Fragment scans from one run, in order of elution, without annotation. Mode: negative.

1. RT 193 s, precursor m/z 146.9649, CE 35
m/z & Abundance \\
61.9872 & 999 \\
105.0447 & 27 \\
119.0240 & 27 \\

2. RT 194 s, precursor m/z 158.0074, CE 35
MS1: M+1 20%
m/z & Abundance \\
60.0512 & 13 \\
65.0134 & 17 \\
74.9927 & 15 \\
75.9934 & 17 \\
78.9176 & 49 \\
80.9679 & 57 \\
81.9757 & 62 \\
92.0494 & 645 \\
93.0525 & 14 \\
94.0559 & 14 \\
95.9749 & 34 \\
106.0398 & 27 \\
127.8692 & 45 \\
131.0354 & 41 \\
132.0562 & 13 \\
134.9721 & 22 \\
135.9675 & 71 \\
158.0075 & 999 \\

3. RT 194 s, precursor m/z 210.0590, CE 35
m/z & Abundance \\
61.9871 & 25 \\
63.9612 & 121 \\
64.9691 & 137 \\
92.0494 & 65 \\
96.9588 & 39 \\
121.0285 & 24 \\
122.0317 & 44 \\
124.9904 & 196 \\
141.0006 & 681 \\
146.0965 & 24 \\
156.0117 & 540 \\
156.0564 & 20 \\
183.0669 & 37 \\
210.0590 & 999 \\

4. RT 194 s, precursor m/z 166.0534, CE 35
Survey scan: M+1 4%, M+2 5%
m/z & Abundance \\
79.9562 & 453 \\
80.9640 & 35 \\
166.0536 & 999 \\

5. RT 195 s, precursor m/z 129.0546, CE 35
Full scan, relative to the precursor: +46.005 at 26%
m/z & Abundance \\
64.0915 & 541 \\
65.0133 & 999 \\
71.9460 & 610 \\
79.0242 & 565 \\
85.0646 & 981 \\
89.0132 & 774 \\
89.8892 & 735 \\
111.0440 & 923 \\
129.0549 & 749 \\

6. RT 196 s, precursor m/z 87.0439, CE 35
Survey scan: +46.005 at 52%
m/z & Abundance \\
52.0267 & 23 \\
52.5916 & 24 \\
54.1667 & 22 \\
61.4944 & 22 \\
62.8172 & 21 \\
63.7419 & 23 \\
64.8186 & 25 \\
67.1875 & 26 \\
68.7028 & 22 \\
69.2852 & 28 \\
87.0439 & 999 \\

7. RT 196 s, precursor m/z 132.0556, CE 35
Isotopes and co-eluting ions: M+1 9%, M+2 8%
m/z & Abundance \\
64.0181 & 91 \\
65.0133 & 126 \\
65.9539 & 40 \\
67.0290 & 639 \\
74.9081 & 36 \\
77.0133 & 47 \\
81.0446 & 193 \\
91.0290 & 999 \\
93.0002 & 84 \\
105.0446 & 306 \\
106.0401 & 44 \\
112.1188 & 31 \\
125.8463 & 31 \\
132.0557 & 822 \\

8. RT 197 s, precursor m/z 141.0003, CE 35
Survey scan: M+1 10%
m/z & Abundance \\
63.9613 & 416 \\
65.9243 & 82 \\
65.9367 & 85 \\
65.9885 & 77 \\
74.9926 & 999 \\
97.9304 & 90 \\
141.0008 & 342 \\

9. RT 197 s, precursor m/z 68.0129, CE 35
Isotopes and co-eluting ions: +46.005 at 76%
m/z & Abundance \\
50.0025 & 344 \\
52.7568 & 10 \\
54.2543 & 11 \\
54.3727 & 11 \\
61.4354 & 12 \\
63.4259 & 11 \\
65.9974 & 22 \\
68.0130 & 999 \\

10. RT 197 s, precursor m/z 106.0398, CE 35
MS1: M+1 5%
m/z & Abundance \\
59.9953 & 10 \\
64.0180 & 115 \\
65.0133 & 154 \\
79.0290 & 8 \\
106.0399 & 999 \\

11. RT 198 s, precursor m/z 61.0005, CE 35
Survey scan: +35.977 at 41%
m/z & Abundance \\
60.9919 & 999 \\

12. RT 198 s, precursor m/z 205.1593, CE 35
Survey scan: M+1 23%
m/z & Abundance \\
56.9946 & 59 \\
59.9841 & 11 \\
166.0537 & 39 \\
189.1278 & 5 \\
205.1594 & 999 \\

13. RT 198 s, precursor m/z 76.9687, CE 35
m/z & Abundance \\
59.9661 & 34 \\
59.9841 & 29 \\
76.9689 & 999 \\

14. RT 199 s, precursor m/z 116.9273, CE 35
m/z & Abundance \\
73.0283 & 6 \\
90.0086 & 6 \\
99.9246 & 204 \\
116.9274 & 999 \\

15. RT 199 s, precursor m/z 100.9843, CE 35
m/z & Abundance \\
56.9946 & 999 \\
58.0286 & 526 \\
60.9918 & 307 \\
68.9186 & 234 \\
74.8814 & 276 \\
84.9500 & 373 \\

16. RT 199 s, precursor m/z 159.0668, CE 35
m/z & Abundance \\
50.9111 & 57 \\
59.8973 & 58 \\
61.9871 & 311 \\
65.0133 & 492 \\
72.0730 & 51 \\
74.9924 & 60 \\
78.9176 & 999 \\
83.0489 & 67 \\
89.0133 & 73 \\
90.0083 & 62 \\
91.0290 & 112 \\
93.0527 & 232 \\
97.0283 & 58 \\
97.0643 & 77 \\
98.9714 & 62 \\
105.0449 & 65 \\
106.0399 & 289 \\
113.0962 & 272 \\
115.0752 & 195 \\
118.0401 & 193 \\
118.9409 & 231 \\
119.0479 & 162 \\
132.0193 & 77 \\
132.0555 & 392 \\
133.0396 & 57 \\
133.0512 & 68 \\
144.0429 & 87 \\
159.0663 & 629 \\

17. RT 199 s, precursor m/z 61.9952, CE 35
m/z & Abundance \\
60.9919 & 5 \\
61.9871 & 999 \\
61.9952 & 309 \\

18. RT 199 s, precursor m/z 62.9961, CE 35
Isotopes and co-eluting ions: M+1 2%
m/z & Abundance \\
60.9919 & 6 \\
62.9961 & 999 \\

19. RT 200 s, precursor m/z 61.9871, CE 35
m/z & Abundance \\
60.9919 & 6 \\
61.9872 & 999 \\
61.9952 & 312 \\

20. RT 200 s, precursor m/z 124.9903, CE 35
m/z & Abundance \\
79.9561 & 23 \\
96.9589 & 999 \\
124.9903 & 430 \\

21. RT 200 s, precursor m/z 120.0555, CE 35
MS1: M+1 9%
m/z & Abundance \\
58.9099 & 20 \\
59.8996 & 19 \\
61.9872 & 62 \\
64.0388 & 19 \\
65.0132 & 27 \\
65.8915 & 17 \\
65.9975 & 23 \\
79.0289 & 54 \\
79.9562 & 63 \\
96.8760 & 19 \\
103.9189 & 49 \\
120.0557 & 999 \\

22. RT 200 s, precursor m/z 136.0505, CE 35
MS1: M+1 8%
m/z & Abundance \\
63.9612 & 501 \\
65.9974 & 526 \\
74.9302 & 561 \\
81.8968 & 451 \\
93.0333 & 610 \\
106.0400 & 509 \\
124.8913 & 435 \\
136.0508 & 999 \\

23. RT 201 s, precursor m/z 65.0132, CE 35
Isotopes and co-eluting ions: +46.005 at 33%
m/z & Abundance \\
63.9612 & 7 \\
64.0055 & 27 \\
64.9691 & 24 \\
65.0133 & 999 \\

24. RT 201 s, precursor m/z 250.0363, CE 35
m/z & Abundance \\
51.8977 & 209 \\
66.9050 & 224 \\
104.9912 & 222 \\
134.0462 & 292 \\
166.0534 & 999 \\
210.0741 & 414 \\

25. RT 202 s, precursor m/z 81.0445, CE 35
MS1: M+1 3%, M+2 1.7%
m/z & Abundance \\
63.0735 & 5 \\
64.0181 & 65 \\
65.0133 & 194 \\
71.9019 & 5 \\
81.0446 & 999 \\

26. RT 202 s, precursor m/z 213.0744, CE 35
m/z & Abundance \\
63.9612 & 98 \\
64.9691 & 203 \\
65.9570 & 5 \\
65.9685 & 14 \\
66.9649 & 11 \\
92.0493 & 31 \\
93.0527 & 31 \\
136.0428 & 28 \\
137.0464 & 18 \\
141.0007 & 34 \\
142.0042 & 52 \\
146.0963 & 9 \\
147.0999 & 74 \\
148.1122 & 15 \\
149.1156 & 111 \\
156.0116 & 16 \\
157.0152 & 19 \\
213.0780 & 999 \\

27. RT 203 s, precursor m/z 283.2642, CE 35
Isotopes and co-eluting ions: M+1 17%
m/z & Abundance \\
218.2720 & 10 \\
283.2643 & 999 \\

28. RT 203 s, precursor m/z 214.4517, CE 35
m/z & Abundance \\
63.9613 & 63 \\
64.9690 & 119 \\
65.9570 & 497 \\
66.9649 & 999 \\
85.0282 & 36 \\
92.0494 & 287 \\
93.0332 & 32 \\
93.0526 & 40 \\
136.0227 & 26 \\
138.0386 & 195 \\
142.0039 & 27 \\
142.9964 & 419 \\
143.9996 & 27 \\
146.0966 & 352 \\
147.1001 & 47 \\
148.1123 & 574 \\
149.1156 & 66 \\
150.1190 & 65 \\
158.0075 & 185 \\
158.0158 & 27 \\

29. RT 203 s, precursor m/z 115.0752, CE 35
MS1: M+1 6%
m/z & Abundance \\
69.9330 & 46 \\
71.0126 & 101 \\
71.0490 & 97 \\
73.0395 & 131 \\
75.0405 & 49 \\
86.0980 & 42 \\
97.9302 & 314 \\
98.9735 & 42 \\
115.0753 & 999 \\

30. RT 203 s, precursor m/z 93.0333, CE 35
m/z & Abundance \\
65.0133 & 32 \\
65.0385 & 14 \\
65.9974 & 20 \\
66.0086 & 8 \\
73.0103 & 41 \\
74.9896 & 21 \\
93.0334 & 999 \\

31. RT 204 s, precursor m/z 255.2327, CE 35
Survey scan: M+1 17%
m/z & Abundance \\
255.2330 & 999 \\

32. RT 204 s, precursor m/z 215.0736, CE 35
m/z & Abundance \\
65.9571 & 106 \\
66.9649 & 236 \\
74.9562 & 5 \\
79.9561 & 5 \\
85.0284 & 71 \\
92.0494 & 25 \\
93.0528 & 39 \\
96.9590 & 10 \\
112.0154 & 14 \\
113.0230 & 7 \\
116.9811 & 5 \\
137.0268 & 5 \\
138.0387 & 24 \\
139.0421 & 17 \\
142.9965 & 47 \\
143.9999 & 53 \\
144.0082 & 56 \\
145.9299 & 5 \\
147.0999 & 68 \\
149.1156 & 145 \\
151.1228 & 6 \\
158.0074 & 16 \\
159.0110 & 24 \\
171.0197 & 7 \\
172.0035 & 11 \\
215.0738 & 999 \\

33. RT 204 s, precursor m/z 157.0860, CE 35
m/z & Abundance \\
57.0334 & 21 \\
59.0127 & 47 \\
61.9695 & 22 \\
65.0133 & 139 \\
71.0127 & 37 \\
74.9927 & 86 \\
78.9721 & 89 \\
79.9564 & 30 \\
79.9800 & 87 \\
83.0492 & 64 \\
85.0647 & 199 \\
89.0133 & 71 \\
90.9702 & 999 \\
91.0291 & 46 \\
92.0494 & 322 \\
93.0527 & 927 \\
93.9594 & 23 \\
95.0492 & 23 \\
106.0399 & 21 \\
111.0806 & 67 \\
113.0599 & 55 \\
113.0959 & 85 \\
115.0291 & 116 \\
116.0244 & 20 \\
116.9276 & 57 \\
127.0756 & 52 \\
127.8693 & 20 \\
130.0401 & 466 \\
134.9722 & 44 \\
135.9679 & 22 \\
138.9097 & 27 \\
139.0756 & 138 \\
155.0709 & 38 \\
157.0862 & 923 \\

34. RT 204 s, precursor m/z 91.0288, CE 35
m/z & Abundance \\
50.0024 & 195 \\
56.9341 & 13 \\
59.0127 & 16 \\
59.9661 & 47 \\
64.0180 & 35 \\
65.0134 & 22 \\
68.8816 & 16 \\
74.9896 & 371 \\
75.9610 & 53 \\
82.0047 & 15 \\
88.0548 & 18 \\
91.0290 & 999 \\

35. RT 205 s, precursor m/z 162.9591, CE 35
m/z & Abundance \\
56.9946 & 999 \\
61.9871 & 62 \\
65.0132 & 28 \\
66.0085 & 21 \\
78.9178 & 26 \\
82.0398 & 72 \\
120.0434 & 28 \\
120.0558 & 52 \\
121.0395 & 48 \\
121.0508 & 372 \\
122.9664 & 383 \\
135.0441 & 25 \\
136.0506 & 95 \\
140.9771 & 294 \\
162.9592 & 91 \\

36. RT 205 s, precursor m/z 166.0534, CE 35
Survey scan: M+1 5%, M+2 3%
m/z & Abundance \\
79.9562 & 446 \\
80.9640 & 38 \\
166.0536 & 999 \\

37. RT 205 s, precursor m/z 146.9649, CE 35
m/z & Abundance \\
61.9871 & 999 \\
105.0447 & 28 \\

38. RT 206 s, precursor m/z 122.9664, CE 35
m/z & Abundance \\
56.9946 & 391 \\
57.9661 & 74 \\
58.0286 & 141 \\
59.9841 & 89 \\
60.9919 & 135 \\
64.0180 & 107 \\
65.0133 & 89 \\
74.0068 & 84 \\
79.9561 & 146 \\
81.0446 & 999 \\
82.0286 & 305 \\
96.0444 & 126 \\

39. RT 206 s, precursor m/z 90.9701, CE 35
m/z & Abundance \\
50.0024 & 907 \\
51.9179 & 38 \\
59.9116 & 41 \\
59.9661 & 162 \\
64.0181 & 234 \\
65.0133 & 68 \\
74.9896 & 899 \\
75.9610 & 117 \\
90.9701 & 999 \\

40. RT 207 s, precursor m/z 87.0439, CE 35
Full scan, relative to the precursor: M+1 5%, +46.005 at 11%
m/z & Abundance \\
66.0642 & 20 \\
66.0756 & 23 \\
71.9343 & 18 \\
75.0720 & 22 \\
87.0439 & 999 \\

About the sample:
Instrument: Q Exactive
Study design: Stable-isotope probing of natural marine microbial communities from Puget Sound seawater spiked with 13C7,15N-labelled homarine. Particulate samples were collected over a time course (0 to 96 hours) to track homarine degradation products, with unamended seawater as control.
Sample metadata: run type: pooled QC; method: HILIC negative mode DDA; material: Marine particulate matter; chromatography: HILIC; SeQuant ZIC- pHILIC (150 x 2.1mm,5um)
Project: Homarine catabolism: Isotope-tracing metabolomics experiments for cruise RC104
Accession: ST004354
